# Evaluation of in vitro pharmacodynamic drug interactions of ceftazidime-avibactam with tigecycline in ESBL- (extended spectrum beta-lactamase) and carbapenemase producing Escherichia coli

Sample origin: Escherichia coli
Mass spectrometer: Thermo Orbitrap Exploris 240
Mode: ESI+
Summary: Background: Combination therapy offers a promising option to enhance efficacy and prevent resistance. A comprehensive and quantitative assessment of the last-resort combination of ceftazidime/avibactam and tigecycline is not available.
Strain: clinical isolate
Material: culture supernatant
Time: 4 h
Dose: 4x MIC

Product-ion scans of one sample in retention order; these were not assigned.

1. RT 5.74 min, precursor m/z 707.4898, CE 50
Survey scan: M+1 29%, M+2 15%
116.424:27.9,145.525:28.1,169.802:30.2,228.412:100.0,410.420:29.7

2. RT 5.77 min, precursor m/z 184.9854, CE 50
56.391:89.9,70.208:85.8,86.096:100.0

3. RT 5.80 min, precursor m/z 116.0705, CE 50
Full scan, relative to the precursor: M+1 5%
70.065:100.0,116.070:20.3

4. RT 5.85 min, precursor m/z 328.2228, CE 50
53.987:24.0,57.805:27.6,59.200:28.0,70.065:30.8,98.047:23.4,228.412:100.0,239.537:25.6

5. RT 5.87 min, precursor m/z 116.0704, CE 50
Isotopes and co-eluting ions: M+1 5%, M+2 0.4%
70.065:100.0,116.071:20.2

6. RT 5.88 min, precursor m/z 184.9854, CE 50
43.129:93.1,44.526:100.0,113.275:91.2,128.323:92.4,130.901:98.0

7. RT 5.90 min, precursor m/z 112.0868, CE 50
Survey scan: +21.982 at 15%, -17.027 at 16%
84.080:40.9,95.060:100.0,112.087:59.6

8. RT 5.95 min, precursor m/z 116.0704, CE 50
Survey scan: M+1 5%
70.065:100.0,116.071:21.8

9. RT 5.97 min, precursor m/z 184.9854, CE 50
43.560:100.0,60.224:83.5,76.724:78.1,85.967:88.8,89.375:82.7,105.177:92.9

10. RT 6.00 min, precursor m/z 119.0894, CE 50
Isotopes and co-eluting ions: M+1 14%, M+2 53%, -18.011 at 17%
40.732:30.3,41.664:28.0,41.852:30.5,42.767:35.2,45.233:33.3,57.840:30.9,62.336:33.0,72.531:33.4,73.084:34.5,106.664:35.2,119.090:100.0

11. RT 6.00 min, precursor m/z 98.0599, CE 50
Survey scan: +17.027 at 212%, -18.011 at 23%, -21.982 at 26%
70.065:100.0,98.060:28.6

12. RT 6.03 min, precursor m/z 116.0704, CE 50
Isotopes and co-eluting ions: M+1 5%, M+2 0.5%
70.065:100.0,116.071:21.1

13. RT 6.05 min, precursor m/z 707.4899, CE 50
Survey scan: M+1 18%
76.771:24.6,100.495:21.8,166.620:19.4,206.991:19.2,228.418:100.0,228.487:23.2

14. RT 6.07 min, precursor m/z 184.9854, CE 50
45.845:80.7,46.575:81.8,49.120:100.0,69.380:83.6,79.548:81.0,82.634:90.4,131.072:86.2,138.468:79.6

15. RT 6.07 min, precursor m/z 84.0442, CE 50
56.049:100.0,84.044:94.8

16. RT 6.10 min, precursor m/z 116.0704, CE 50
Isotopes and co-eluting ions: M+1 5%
70.065:100.0,116.070:21.0

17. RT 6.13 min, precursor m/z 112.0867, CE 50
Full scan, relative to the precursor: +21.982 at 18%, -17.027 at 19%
41.436:34.3,51.458:36.6,51.681:35.2,56.664:30.8,56.687:40.8,64.637:36.6,64.830:32.5,83.495:33.8,95.060:100.0,112.087:68.0

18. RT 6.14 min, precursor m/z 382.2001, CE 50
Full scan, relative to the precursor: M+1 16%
70.061:19.3,70.065:100.0,147.924:16.5,197.036:19.7,215.140:34.3

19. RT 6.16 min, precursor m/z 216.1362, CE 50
70.065:100.0,71.068:60.7

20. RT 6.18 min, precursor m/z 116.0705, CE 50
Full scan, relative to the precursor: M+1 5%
70.065:100.0,116.070:20.5

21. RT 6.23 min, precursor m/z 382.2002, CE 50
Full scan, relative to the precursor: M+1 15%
70.065:39.8,100.945:20.2,154.289:20.4,228.399:38.3,228.430:100.0,379.774:21.0

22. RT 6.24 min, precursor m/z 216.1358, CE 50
70.065:100.0,71.068:63.4

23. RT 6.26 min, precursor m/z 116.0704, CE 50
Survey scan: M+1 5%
70.065:100.0,116.070:20.7

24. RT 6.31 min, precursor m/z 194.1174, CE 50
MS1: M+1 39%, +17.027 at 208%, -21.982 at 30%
58.065:32.6,107.049:33.2,135.044:100.0,194.116:34.2

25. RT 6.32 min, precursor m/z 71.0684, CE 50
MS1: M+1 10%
44.283:7.9,71.068:100.0

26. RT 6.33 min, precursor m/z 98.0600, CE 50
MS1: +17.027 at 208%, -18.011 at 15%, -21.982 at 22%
70.065:100.0,98.060:24.9

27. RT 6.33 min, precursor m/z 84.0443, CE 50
41.039:15.5,56.049:100.0,84.044:64.5

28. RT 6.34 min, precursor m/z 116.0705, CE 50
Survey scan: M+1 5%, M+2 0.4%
70.065:100.0,116.071:19.9

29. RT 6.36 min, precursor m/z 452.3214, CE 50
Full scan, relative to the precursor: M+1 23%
52.847:18.5,70.799:19.9,83.816:19.2,84.645:20.5,89.060:26.9,206.471:18.8,228.399:37.5,228.429:100.0,337.837:21.4

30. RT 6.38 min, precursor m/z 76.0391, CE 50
73.581:100.0

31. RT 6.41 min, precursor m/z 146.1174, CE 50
45.033:47.6,57.034:69.6,72.081:100.0,87.044:79.1,144.117:38.4

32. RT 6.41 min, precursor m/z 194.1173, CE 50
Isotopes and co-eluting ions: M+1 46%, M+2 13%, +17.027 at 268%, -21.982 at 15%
58.065:41.0,127.110:28.4,135.044:100.0,142.115:27.0

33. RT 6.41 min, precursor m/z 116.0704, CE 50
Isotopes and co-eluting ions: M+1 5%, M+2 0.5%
70.065:100.0,116.070:21.2

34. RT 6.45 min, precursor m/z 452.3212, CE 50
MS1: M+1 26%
66.878:15.1,74.403:16.0,129.391:15.9,155.071:19.8,228.418:100.0

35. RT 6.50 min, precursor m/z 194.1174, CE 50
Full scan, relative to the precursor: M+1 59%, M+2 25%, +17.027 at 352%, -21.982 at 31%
68.099:29.1,107.049:42.5,116.839:31.0,128.962:30.2,135.044:100.0

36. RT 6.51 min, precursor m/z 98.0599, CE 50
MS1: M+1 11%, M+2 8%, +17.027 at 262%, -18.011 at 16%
70.065:100.0,98.060:22.0

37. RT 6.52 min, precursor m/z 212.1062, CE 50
58.065:100.0,63.896:63.4,94.976:56.6

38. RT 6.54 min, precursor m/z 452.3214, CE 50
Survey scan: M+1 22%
56.341:24.0,60.558:26.6,61.991:26.6,62.435:27.1,86.422:22.7,95.227:24.6,97.714:25.0,122.361:24.3,130.210:24.4,155.070:40.8,228.405:100.0,228.435:51.0

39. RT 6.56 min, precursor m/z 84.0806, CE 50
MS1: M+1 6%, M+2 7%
56.049:27.1,84.081:100.0

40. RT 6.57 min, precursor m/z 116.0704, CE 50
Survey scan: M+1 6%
70.065:100.0,116.071:19.6

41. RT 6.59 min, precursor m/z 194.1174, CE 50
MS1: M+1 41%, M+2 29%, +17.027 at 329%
97.786:26.9,111.703:26.2,127.507:25.1,135.044:100.0,137.652:26.2,144.597:28.0,194.116:34.4

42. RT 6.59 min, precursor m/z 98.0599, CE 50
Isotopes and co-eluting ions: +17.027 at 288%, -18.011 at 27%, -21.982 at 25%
70.065:100.0,98.060:14.5

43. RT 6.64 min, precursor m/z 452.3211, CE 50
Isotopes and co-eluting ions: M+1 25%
65.175:25.0,89.060:41.0,228.425:100.0,315.439:24.6

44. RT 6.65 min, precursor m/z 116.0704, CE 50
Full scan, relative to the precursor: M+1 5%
70.065:100.0,116.071:22.2

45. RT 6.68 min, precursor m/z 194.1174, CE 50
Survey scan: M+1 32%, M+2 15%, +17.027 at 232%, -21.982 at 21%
58.065:34.8,87.116:25.2,93.796:26.0,135.044:100.0

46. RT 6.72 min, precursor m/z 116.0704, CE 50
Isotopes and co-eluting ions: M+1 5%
70.065:100.0,116.071:20.3

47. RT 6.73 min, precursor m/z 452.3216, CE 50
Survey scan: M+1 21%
61.952:100.0,89.060:98.3,111.045:74.3,139.002:78.6,155.071:98.5

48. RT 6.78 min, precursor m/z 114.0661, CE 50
44.049:100.0,96.016:35.9,114.066:92.0

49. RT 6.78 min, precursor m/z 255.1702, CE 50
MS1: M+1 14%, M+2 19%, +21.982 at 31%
59.630:43.6,70.065:61.6,86.096:100.0,88.825:49.1,110.611:55.1,126.626:55.0,139.357:45.9,228.423:79.1,236.565:50.3,241.162:50.3

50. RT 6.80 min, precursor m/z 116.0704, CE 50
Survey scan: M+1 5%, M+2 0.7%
70.065:100.0,116.070:19.6

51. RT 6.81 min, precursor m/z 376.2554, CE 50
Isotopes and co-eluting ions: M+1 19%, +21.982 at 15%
84.081:100.0,129.102:91.2,133.906:29.3,207.027:26.0,283.160:30.1
